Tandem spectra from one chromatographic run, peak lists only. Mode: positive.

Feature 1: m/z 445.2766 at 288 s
| m/z | rel. int. |
|---|---|
| 123.1164 | 2 |
| 149.0578 | 3 |
| 262.9171 | 3 |
| 299.9051 | 2 |
| 351.8764 | 2 |
| 368.8768 | 2 |
| 403.2289 | 3 |
| 404.2244 | 2 |
| 429.8445 | 2 |
| 443.2563 | 4 |
| 445.2768 | 100 |

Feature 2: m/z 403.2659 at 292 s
| m/z | rel. int. |
|---|---|
| 102.0926 | 2 |
| 123.1152 | 2 |
| 202.1062 | 2 |
| 233.0690 | 2 |
| 337.2014 | 2 |
| 401.2509 | 9 |
| 403.2673 | 100 |

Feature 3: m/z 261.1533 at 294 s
| m/z | rel. int. |
|---|---|
| 112.9909 | 12 |
| 115.0068 | 19 |
| 125.0544 | 13 |
| 131.0013 | 20 |
| 133.0166 | 29 |
| 133.0536 | 9 |
| 134.0590 | 18 |
| 145.0705 | 12 |
| 147.0363 | 9 |
| 149.0103 | 14 |
| 151.0270 | 35 |
| 153.0652 | 10 |
| 154.0745 | 100 |
| 173.0483 | 21 |
| 174.0903 | 97 |
| 191.0591 | 39 |
| 203.1115 | 57 |
| 209.0672 | 35 |
| 212.9180 | 11 |
| 230.9309 | 13 |
| 232.1314 | 35 |
| 235.9522 | 16 |
| 236.9475 | 15 |
| 237.9484 | 9 |
| 248.9433 | 11 |
| 249.0986 | 29 |
| 254.9573 | 13 |
| 261.1551 | 16 |

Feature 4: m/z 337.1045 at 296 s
| m/z | rel. int. |
|---|---|
| 116.0689 | 5 |
| 125.1077 | 4 |
| 142.0866 | 10 |
| 153.1251 | 6 |
| 154.1323 | 13 |
| 157.0986 | 3 |
| 166.1331 | 14 |
| 226.1550 | 100 |
| 227.1587 | 12 |
| 228.1976 | 4 |
| 254.2093 | 3 |
| 272.8792 | 3 |
| 276.9106 | 7 |
| 290.8971 | 8 |
| 294.9179 | 19 |
| 295.9214 | 3 |
| 296.9153 | 4 |
| 297.8943 | 4 |
| 299.9070 | 3 |
| 308.9085 | 14 |
| 309.9116 | 3 |
| 310.2459 | 3 |
| 312.8863 | 3 |
| 312.9265 | 11 |
| 314.9248 | 4 |
| 317.9265 | 3 |
| 337.1079 | 4 |

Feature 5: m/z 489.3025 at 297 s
| m/z | rel. int. |
|---|---|
| 332.8642 | 2 |
| 350.8769 | 2 |
| 368.8863 | 6 |
| 369.8800 | 1 |
| 370.8814 | 1 |
| 386.8988 | 3 |
| 392.8231 | 1 |
| 405.2281 | 1 |
| 410.8385 | 2 |
| 411.8449 | 1 |
| 428.8541 | 13 |
| 429.8500 | 2 |
| 430.8470 | 2 |
| 446.8643 | 10 |
| 447.2565 | 6 |
| 447.8602 | 2 |
| 448.2585 | 1 |
| 448.8618 | 2 |
| 450.8560 | 1 |
| 463.2411 | 1 |
| 464.8696 | 4 |
| 465.8718 | 1 |
| 487.2527 | 1 |
| 487.2855 | 1 |
| 489.3040 | 100 |

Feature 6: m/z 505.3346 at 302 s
| m/z | rel. int. |
|---|---|
| 503.1936 | 1 |
| 503.3193 | 100 |
| 505.3340 | 59 |

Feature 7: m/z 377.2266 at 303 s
| m/z | rel. int. |
|---|---|
| 143.0832 | 3 |
| 202.1080 | 3 |
| 272.8917 | 4 |
| 290.8962 | 5 |
| 308.9071 | 7 |
| 329.1285 | 4 |
| 338.8949 | 4 |
| 354.8895 | 3 |
| 375.2042 | 12 |
| 377.2220 | 100 |

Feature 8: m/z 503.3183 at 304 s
| m/z | rel. int. |
|---|---|
| 89.0586 | 1 |
| 184.0746 | 1 |
| 329.8883 | 2 |
| 330.3877 | 1 |
| 368.8758 | 1 |
| 398.8369 | 1 |
| 500.2867 | 2 |
| 501.2848 | 2 |
| 503.3188 | 100 |

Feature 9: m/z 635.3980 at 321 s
| m/z | rel. int. |
|---|---|
| 563.3362 | 1 |
| 593.3486 | 1 |
| 632.3383 | 1 |
| 633.3262 | 1 |
| 633.3928 | 1 |
| 633.8259 | 1 |
| 635.3986 | 100 |

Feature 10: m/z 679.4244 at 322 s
| m/z | rel. int. |
|---|---|
| 497.1945 | 1 |
| 637.3741 | 1 |
| 676.4205 | 1 |
| 677.3909 | 1 |
| 677.8837 | 1 |
| 679.4250 | 100 |

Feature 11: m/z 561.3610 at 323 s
| m/z | rel. int. |
|---|---|
| 86.0977 | 1 |
| 104.1074 | 7 |
| 125.0009 | 1 |
| 184.0728 | 38 |
| 185.0769 | 2 |
| 186.0804 | 1 |
| 258.1104 | 1 |
| 501.1981 | 1 |
| 503.2177 | 3 |
| 503.3158 | 1 |
| 504.2120 | 1 |
| 524.3108 | 1 |
| 542.3254 | 8 |
| 543.3271 | 3 |
| 544.3312 | 1 |
| 558.3401 | 1 |
| 559.3006 | 1 |
| 559.3405 | 1 |
| 561.3616 | 100 |

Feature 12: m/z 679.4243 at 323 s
| m/z | rel. int. |
|---|---|
| 155.0707 | 2 |
| 184.0709 | 1 |
| 676.4208 | 1 |
| 677.3474 | 2 |
| 679.4245 | 100 |

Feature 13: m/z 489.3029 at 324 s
| m/z | rel. int. |
|---|---|
| 184.0740 | 1 |
| 233.0720 | 1 |
| 368.8866 | 4 |
| 369.8823 | 1 |
| 370.8829 | 1 |
| 386.8932 | 1 |
| 392.8385 | 1 |
| 410.8407 | 2 |
| 412.8360 | 1 |
| 428.8541 | 7 |
| 429.2802 | 3 |
| 429.8539 | 1 |
| 430.2884 | 1 |
| 430.8502 | 1 |
| 446.8623 | 7 |
| 447.8633 | 1 |
| 448.8574 | 1 |
| 464.8746 | 2 |
| 469.1978 | 1 |
| 487.2816 | 1 |
| 487.3200 | 1 |
| 489.3031 | 100 |

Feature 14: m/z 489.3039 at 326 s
| m/z | rel. int. |
|---|---|
| 207.0517 | 3 |
| 227.1024 | 3 |
| 251.0810 | 4 |
| 277.0925 | 2 |
| 350.8765 | 4 |
| 368.8860 | 21 |
| 369.8850 | 3 |
| 386.8753 | 3 |
| 386.9021 | 4 |
| 392.8286 | 5 |
| 410.8401 | 4 |
| 428.8562 | 33 |
| 429.2782 | 3 |
| 429.8527 | 8 |
| 430.8513 | 5 |
| 446.8653 | 26 |
| 447.8584 | 6 |
| 448.8577 | 4 |
| 450.8592 | 2 |
| 464.8769 | 7 |
| 487.2500 | 4 |
| 487.2802 | 4 |
| 487.3272 | 3 |
| 489.3036 | 100 |

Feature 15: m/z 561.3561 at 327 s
| m/z | rel. int. |
|---|---|
| 86.0948 | 1 |
| 104.1066 | 15 |
| 124.9990 | 2 |
| 184.0728 | 68 |
| 185.0758 | 3 |
| 186.0802 | 1 |
| 258.1102 | 3 |
| 418.3320 | 1 |
| 419.8374 | 1 |
| 423.2542 | 1 |
| 428.8509 | 1 |
| 503.2222 | 1 |
| 524.3124 | 3 |
| 542.3212 | 17 |
| 543.3284 | 4 |
| 544.3406 | 3 |
| 557.8466 | 4 |
| 558.3505 | 9 |
| 558.8459 | 2 |
| 559.2944 | 1 |
| 559.3750 | 1 |
| 561.3619 | 100 |

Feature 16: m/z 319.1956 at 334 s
| m/z | rel. int. |
|---|---|
| 133.0150 | 22 |
| 134.0599 | 11 |
| 151.0272 | 31 |
| 153.0667 | 10 |
| 154.0748 | 20 |
| 165.0404 | 18 |
| 173.0487 | 11 |
| 174.0910 | 89 |
| 191.0583 | 46 |
| 194.1077 | 8 |
| 202.1042 | 9 |
| 203.1110 | 100 |
| 209.0695 | 34 |
| 209.1517 | 8 |
| 223.0870 | 11 |
| 231.0889 | 24 |
| 232.1337 | 29 |
| 232.9334 | 19 |
| 247.0891 | 8 |
| 249.1013 | 44 |
| 250.1056 | 9 |
| 261.1531 | 18 |
| 267.1107 | 12 |
| 289.1310 | 24 |
| 290.1761 | 23 |
| 307.1432 | 41 |
| 308.1521 | 8 |
| 319.1969 | 59 |

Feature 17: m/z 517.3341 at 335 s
| m/z | rel. int. |
|---|---|
| 475.2903 | 3 |
| 476.2917 | 1 |
| 517.3350 | 100 |

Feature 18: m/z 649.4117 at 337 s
| m/z | rel. int. |
|---|---|
| 133.0873 | 1 |
| 357.1426 | 1 |
| 470.2420 | 1 |
| 607.3652 | 1 |
| 608.3559 | 1 |
| 647.3463 | 2 |
| 647.8406 | 2 |
| 649.4141 | 100 |

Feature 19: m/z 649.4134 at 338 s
| m/z | rel. int. |
|---|---|
| 133.0878 | 1 |
| 170.0690 | 1 |
| 184.0738 | 1 |
| 357.1471 | 1 |
| 583.2651 | 1 |
| 607.3751 | 1 |
| 608.3737 | 1 |
| 646.3514 | 1 |
| 647.3414 | 1 |
| 647.4018 | 1 |
| 647.8336 | 2 |
| 649.4133 | 100 |

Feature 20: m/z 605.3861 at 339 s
| m/z | rel. int. |
|---|---|
| 89.0618 | 1 |
| 133.0853 | 1 |
| 277.0908 | 1 |
| 295.1089 | 1 |
| 550.3112 | 1 |
| 563.3473 | 1 |
| 566.7776 | 1 |
| 602.3088 | 1 |
| 603.3289 | 1 |
| 603.8178 | 1 |
| 605.3871 | 100 |

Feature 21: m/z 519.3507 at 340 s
| m/z | rel. int. |
|---|---|
| 207.0542 | 1 |
| 377.2676 | 1 |
| 472.8043 | 1 |
| 516.3151 | 1 |
| 517.3311 | 6 |
| 517.8200 | 2 |
| 519.3503 | 100 |

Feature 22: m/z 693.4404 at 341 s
| m/z | rel. int. |
|---|---|
| 155.0705 | 1 |
| 490.3156 | 1 |
| 691.3813 | 2 |
| 691.4273 | 2 |
| 693.4397 | 100 |

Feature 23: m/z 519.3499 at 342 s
| m/z | rel. int. |
|---|---|
| 104.1108 | 1 |
| 133.0648 | 2 |
| 184.0726 | 2 |
| 251.0773 | 1 |
| 269.0710 | 1 |
| 277.0922 | 1 |
| 453.1913 | 5 |
| 517.3102 | 4 |
| 519.3523 | 100 |

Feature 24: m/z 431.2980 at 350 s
| m/z | rel. int. |
|---|---|
| 133.0615 | 3 |
| 368.8836 | 2 |
| 429.2818 | 20 |
| 431.2991 | 100 |

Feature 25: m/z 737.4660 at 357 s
| m/z | rel. int. |
|---|---|
| 679.4652 | 1 |
| 695.4260 | 2 |
| 735.4061 | 1 |
| 735.8924 | 1 |
| 737.4671 | 100 |

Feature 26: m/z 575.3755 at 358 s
| m/z | rel. int. |
|---|---|
| 277.0978 | 1 |
| 389.8575 | 1 |
| 398.8539 | 1 |
| 533.3300 | 1 |
| 550.3201 | 1 |
| 571.8589 | 4 |
| 572.0037 | 1 |
| 572.3608 | 2 |
| 572.8524 | 1 |
| 573.3030 | 1 |
| 573.3602 | 2 |
| 575.3769 | 100 |

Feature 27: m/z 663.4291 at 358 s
| m/z | rel. int. |
|---|---|
| 133.0865 | 1 |
| 420.8316 | 1 |
| 637.3702 | 1 |
| 659.4171 | 1 |
| 659.9198 | 4 |
| 660.4213 | 4 |
| 660.9142 | 2 |
| 661.4152 | 2 |
| 661.8546 | 1 |
| 663.4294 | 100 |

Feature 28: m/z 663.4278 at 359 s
| m/z | rel. int. |
|---|---|
| 184.0713 | 2 |
| 429.8372 | 2 |
| 506.3178 | 2 |
| 637.8782 | 2 |
| 659.9092 | 4 |
| 660.3657 | 3 |
| 660.4156 | 4 |
| 661.3551 | 4 |
| 661.4084 | 6 |
| 661.8579 | 6 |
| 663.4285 | 100 |

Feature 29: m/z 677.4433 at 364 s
| m/z | rel. int. |
|---|---|
| 495.1617 | 1 |
| 515.2887 | 1 |
| 520.8107 | 1 |
| 674.0391 | 1 |
| 674.3738 | 3 |
| 674.6635 | 1 |
| 674.7086 | 1 |
| 675.3653 | 2 |
| 677.4451 | 100 |

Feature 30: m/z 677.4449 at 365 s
| m/z | rel. int. |
|---|---|
| 89.0598 | 1 |
| 184.0741 | 2 |
| 636.4152 | 1 |
| 673.8896 | 1 |
| 674.0609 | 1 |
| 674.3634 | 2 |
| 674.4103 | 2 |
| 674.7163 | 1 |
| 674.9251 | 1 |
| 675.0228 | 1 |
| 675.3396 | 2 |
| 675.8520 | 1 |
| 677.4456 | 100 |

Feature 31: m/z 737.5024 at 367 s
| m/z | rel. int. |
|---|---|
| 735.4189 | 1 |
| 735.9012 | 1 |
| 737.5034 | 100 |

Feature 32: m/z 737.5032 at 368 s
| m/z | rel. int. |
|---|---|
| 735.4139 | 1 |
| 735.9091 | 1 |
| 737.5032 | 100 |

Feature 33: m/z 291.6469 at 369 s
| m/z | rel. int. |
|---|---|
| 86.0967 | 18 |
| 104.1083 | 35 |
| 112.9901 | 8 |
| 124.9984 | 42 |
| 131.0010 | 9 |
| 136.9309 | 23 |
| 139.0326 | 11 |
| 149.0126 | 11 |
| 150.0355 | 6 |
| 154.9425 | 37 |
| 172.9515 | 17 |
| 180.9576 | 24 |
| 181.0234 | 8 |
| 184.0724 | 100 |
| 190.9612 | 14 |
| 193.0875 | 6 |
| 198.9684 | 20 |
| 207.0527 | 6 |
| 210.9698 | 10 |
| 211.0632 | 6 |
| 216.9760 | 25 |
| 228.9768 | 10 |
| 229.0746 | 8 |
| 234.9960 | 7 |
| 240.1000 | 32 |
| 241.0748 | 8 |
| 246.9833 | 7 |
| 269.9208 | 8 |

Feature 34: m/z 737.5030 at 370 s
| m/z | rel. int. |
|---|---|
| 735.4129 | 1 |
| 735.9115 | 1 |
| 737.5030 | 100 |

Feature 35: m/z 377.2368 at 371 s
| m/z | rel. int. |
|---|---|
| 154.0755 | 13 |
| 173.0504 | 9 |
| 174.0892 | 30 |
| 191.0585 | 16 |
| 194.1047 | 14 |
| 203.1104 | 57 |
| 209.0675 | 20 |
| 223.1295 | 10 |
| 231.0890 | 12 |
| 232.1333 | 13 |
| 249.1009 | 32 |
| 252.1476 | 9 |
| 255.2319 | 32 |
| 256.2350 | 15 |
| 281.1715 | 12 |
| 289.1323 | 20 |
| 305.1248 | 8 |
| 307.1418 | 23 |
| 308.9067 | 12 |
| 315.1598 | 27 |
| 316.1666 | 10 |
| 333.1736 | 100 |
| 334.1751 | 36 |
| 347.1736 | 15 |
| 348.2163 | 14 |
| 351.1854 | 35 |
| 352.1899 | 15 |
| 377.2370 | 54 |

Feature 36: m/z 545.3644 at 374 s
| m/z | rel. int. |
|---|---|
| 86.0971 | 1 |
| 104.1069 | 7 |
| 124.9992 | 1 |
| 184.0729 | 27 |
| 185.0762 | 1 |
| 258.1100 | 1 |
| 483.2491 | 1 |
| 503.3198 | 2 |
| 504.3220 | 1 |
| 505.2310 | 1 |
| 526.3301 | 1 |
| 545.3663 | 100 |

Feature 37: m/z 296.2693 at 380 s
| m/z | rel. int. |
|---|---|
| 84.9594 | 2 |
| 97.1023 | 1 |
| 109.1033 | 1 |
| 136.9300 | 2 |
| 154.9397 | 2 |
| 158.9285 | 2 |
| 172.9525 | 2 |
| 176.9387 | 3 |
| 184.0747 | 1 |
| 190.9631 | 2 |
| 226.1968 | 2 |
| 226.2524 | 100 |
| 227.2563 | 11 |
| 228.2594 | 2 |
| 232.9292 | 2 |
| 250.9378 | 4 |
| 256.0002 | 2 |
| 266.9493 | 2 |
| 267.9148 | 2 |
| 268.2754 | 3 |
| 296.2686 | 22 |

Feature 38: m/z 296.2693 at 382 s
| m/z | rel. int. |
|---|---|
| 97.1012 | 2 |
| 136.9298 | 2 |
| 154.9417 | 3 |
| 158.9276 | 5 |
| 176.9362 | 3 |
| 184.0756 | 3 |
| 194.9455 | 3 |
| 204.9348 | 2 |
| 226.2525 | 100 |
| 227.2579 | 11 |
| 230.9259 | 2 |
| 232.9259 | 2 |
| 248.9412 | 3 |
| 250.9386 | 6 |
| 268.2764 | 5 |
| 269.2803 | 2 |
| 296.2691 | 26 |

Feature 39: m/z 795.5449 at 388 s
| m/z | rel. int. |
|---|---|
| 795.3165 | 1 |
| 795.5451 | 100 |

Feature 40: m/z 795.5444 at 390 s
| m/z | rel. int. |
|---|---|
| 795.5452 | 100 |

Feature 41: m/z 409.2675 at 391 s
| m/z | rel. int. |
|---|---|
| 151.0287 | 6 |
| 173.0830 | 7 |
| 174.0904 | 16 |
| 184.0724 | 7 |
| 203.1101 | 28 |
| 209.0675 | 8 |
| 210.9685 | 5 |
| 223.1277 | 7 |
| 232.1364 | 8 |
| 232.9344 | 6 |
| 249.1015 | 17 |
| 252.1496 | 7 |
| 289.1340 | 12 |
| 307.1389 | 10 |
| 339.2144 | 5 |
| 341.2089 | 15 |
| 347.1738 | 18 |
| 348.1730 | 5 |
| 377.2348 | 6 |
| 377.7445 | 6 |
| 405.2184 | 9 |
| 406.2212 | 5 |
| 406.2605 | 15 |
| 406.7596 | 30 |
| 407.1791 | 14 |
| 407.2549 | 16 |
| 407.7506 | 8 |
| 409.2665 | 100 |

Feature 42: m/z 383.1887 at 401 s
| m/z | rel. int. |
|---|---|
| 97.9666 | 8 |
| 115.9788 | 10 |
| 133.9885 | 6 |
| 148.0036 | 3 |
| 191.0393 | 5 |
| 193.0490 | 4 |
| 201.0457 | 4 |
| 205.0396 | 6 |
| 209.0476 | 10 |
| 227.0582 | 14 |
| 228.0638 | 3 |
| 240.0637 | 4 |
| 251.0924 | 5 |
| 267.0908 | 6 |
| 269.1031 | 4 |
| 273.0787 | 5 |
| 275.0928 | 5 |
| 283.2600 | 8 |
| 284.2629 | 3 |
| 291.0917 | 5 |
| 293.1040 | 4 |
| 313.1087 | 6 |
| 337.2036 | 7 |
| 343.2127 | 4 |
| 355.2158 | 4 |
| 365.1784 | 100 |
| 366.1835 | 26 |
| 383.1882 | 64 |

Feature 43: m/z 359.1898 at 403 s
| m/z | rel. int. |
|---|---|
| 91.0551 | 3 |
| 97.9679 | 6 |
| 110.9746 | 4 |
| 115.9789 | 3 |
| 123.0120 | 3 |
| 128.9845 | 4 |
| 129.9930 | 4 |
| 133.9888 | 3 |
| 141.0214 | 3 |
| 146.9949 | 4 |
| 148.0060 | 4 |
| 165.0083 | 5 |
| 183.0334 | 5 |
| 196.0380 | 3 |
| 201.0434 | 9 |
| 202.0520 | 3 |
| 203.0568 | 4 |
| 214.0511 | 3 |
| 228.0662 | 4 |
| 229.0522 | 3 |
| 236.0717 | 3 |
| 247.0638 | 9 |
| 254.0813 | 7 |
| 265.0723 | 8 |
| 267.0895 | 3 |
| 341.1789 | 85 |
| 342.1816 | 14 |
| 359.1888 | 100 |

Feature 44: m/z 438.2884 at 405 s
| m/z | rel. int. |
|---|---|
| 174.0895 | 3 |
| 184.0741 | 1 |
| 191.0568 | 1 |
| 194.1061 | 1 |
| 203.1115 | 4 |
| 209.0659 | 1 |
| 223.1086 | 1 |
| 223.1291 | 1 |
| 231.0916 | 1 |
| 232.1326 | 2 |
| 249.0998 | 2 |
| 252.1494 | 1 |
| 261.1507 | 1 |
| 281.1692 | 1 |
| 289.1347 | 2 |
| 290.1738 | 1 |
| 305.1241 | 1 |
| 307.1414 | 2 |
| 341.1799 | 2 |
| 347.1754 | 3 |
| 359.1899 | 4 |
| 367.1957 | 1 |
| 377.1963 | 1 |
| 405.2149 | 2 |
| 435.2807 | 10 |
| 435.7813 | 9 |
| 436.2854 | 4 |
| 438.2887 | 100 |

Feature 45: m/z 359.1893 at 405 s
| m/z | rel. int. |
|---|---|
| 97.9678 | 3 |
| 105.0004 | 3 |
| 110.9748 | 5 |
| 111.9823 | 2 |
| 115.9788 | 2 |
| 128.9858 | 5 |
| 129.9957 | 3 |
| 133.9875 | 3 |
| 146.9961 | 4 |
| 148.0040 | 6 |
| 155.0347 | 3 |
| 183.0328 | 4 |
| 201.0433 | 7 |
| 202.0528 | 5 |
| 203.0602 | 5 |
| 218.0590 | 3 |
| 228.0675 | 4 |
| 236.0706 | 3 |
| 241.0775 | 2 |
| 247.0634 | 7 |
| 254.0818 | 8 |
| 255.0905 | 2 |
| 265.0756 | 8 |
| 266.0818 | 4 |
| 341.1789 | 86 |
| 342.1814 | 14 |
| 343.1799 | 4 |
| 359.1890 | 100 |

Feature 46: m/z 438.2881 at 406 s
| m/z | rel. int. |
|---|---|
| 173.0813 | 1 |
| 174.0898 | 3 |
| 184.0741 | 2 |
| 191.0569 | 1 |
| 194.1066 | 1 |
| 203.1108 | 5 |
| 209.0711 | 1 |
| 223.1265 | 1 |
| 231.0922 | 1 |
| 232.1325 | 2 |
| 249.0994 | 3 |
| 252.1499 | 1 |
| 261.1526 | 1 |
| 281.1686 | 1 |
| 289.1309 | 2 |
| 307.1418 | 3 |
| 310.1936 | 1 |
| 341.1813 | 2 |
| 347.1744 | 4 |
| 348.1783 | 1 |
| 359.1895 | 4 |
| 377.2023 | 1 |
| 405.2153 | 3 |
| 406.2694 | 1 |
| 435.2786 | 9 |
| 435.7796 | 8 |
| 436.2849 | 3 |
| 438.2889 | 100 |

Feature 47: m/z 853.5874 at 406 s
| m/z | rel. int. |
|---|---|
| 530.3583 | 1 |
| 853.5875 | 100 |

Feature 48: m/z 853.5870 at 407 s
| m/z | rel. int. |
|---|---|
| 853.5870 | 100 |

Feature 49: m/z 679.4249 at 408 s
| m/z | rel. int. |
|---|---|
| 184.0724 | 16 |
| 283.2621 | 15 |
| 284.2622 | 3 |
| 341.1790 | 39 |
| 342.1830 | 4 |
| 343.1813 | 2 |
| 359.1393 | 3 |
| 359.1897 | 100 |
| 360.1929 | 22 |
| 361.2066 | 8 |
| 362.2105 | 2 |
| 375.1936 | 3 |
| 377.2002 | 42 |
| 378.2012 | 12 |
| 379.2127 | 5 |
| 395.2101 | 2 |
| 476.2333 | 6 |
| 494.2494 | 3 |
| 600.2201 | 5 |
| 618.2274 | 3 |
| 619.2279 | 2 |
| 639.2833 | 4 |
| 661.4104 | 2 |
| 675.8757 | 3 |
| 676.3772 | 3 |
| 676.4222 | 4 |
| 677.4110 | 3 |
| 677.7070 | 2 |

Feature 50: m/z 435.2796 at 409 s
| m/z | rel. int. |
|---|---|
| 104.1083 | 6 |
| 151.0272 | 6 |
| 154.0748 | 5 |
| 174.0916 | 18 |
| 184.0735 | 8 |
| 191.0595 | 10 |
| 194.1069 | 10 |
| 202.1046 | 6 |
| 203.1115 | 35 |
| 209.0668 | 9 |
| 223.1264 | 21 |
| 231.0890 | 6 |
| 232.1330 | 9 |
| 249.0988 | 17 |
| 252.1468 | 24 |
| 261.1533 | 8 |
| 267.1106 | 8 |
| 281.1686 | 16 |
| 289.1308 | 9 |
| 290.1764 | 11 |
| 307.1439 | 13 |
| 310.1899 | 11 |
| 347.1748 | 25 |
| 365.2046 | 6 |
| 405.2145 | 19 |
| 406.2579 | 13 |
| 406.7591 | 9 |
| 435.2786 | 100 |

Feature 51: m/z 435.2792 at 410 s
| m/z | rel. int. |
|---|---|
| 153.0675 | 6 |
| 174.0898 | 12 |
| 184.0708 | 11 |
| 191.0577 | 8 |
| 194.1064 | 7 |
| 202.1039 | 11 |
| 203.1103 | 32 |
| 209.0679 | 6 |
| 223.1236 | 11 |
| 231.0899 | 6 |
| 232.1336 | 13 |
| 249.1023 | 22 |
| 252.1513 | 16 |
| 261.1558 | 12 |
| 281.1686 | 10 |
| 289.1304 | 12 |
| 307.1443 | 17 |
| 310.1945 | 7 |
| 347.1736 | 30 |
| 367.1963 | 13 |
| 368.2068 | 8 |
| 386.2033 | 6 |
| 387.2054 | 7 |
| 405.2130 | 20 |
| 406.2210 | 7 |
| 406.2604 | 7 |
| 406.7577 | 6 |
| 435.2799 | 100 |

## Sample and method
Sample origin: Mus musculus
Mass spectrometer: impact
Preparation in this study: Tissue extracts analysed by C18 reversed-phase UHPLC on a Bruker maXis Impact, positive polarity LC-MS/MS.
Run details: method: C18 RP-UHPLC positive maXis Impact; material: vagina; treatment: Candida colonization
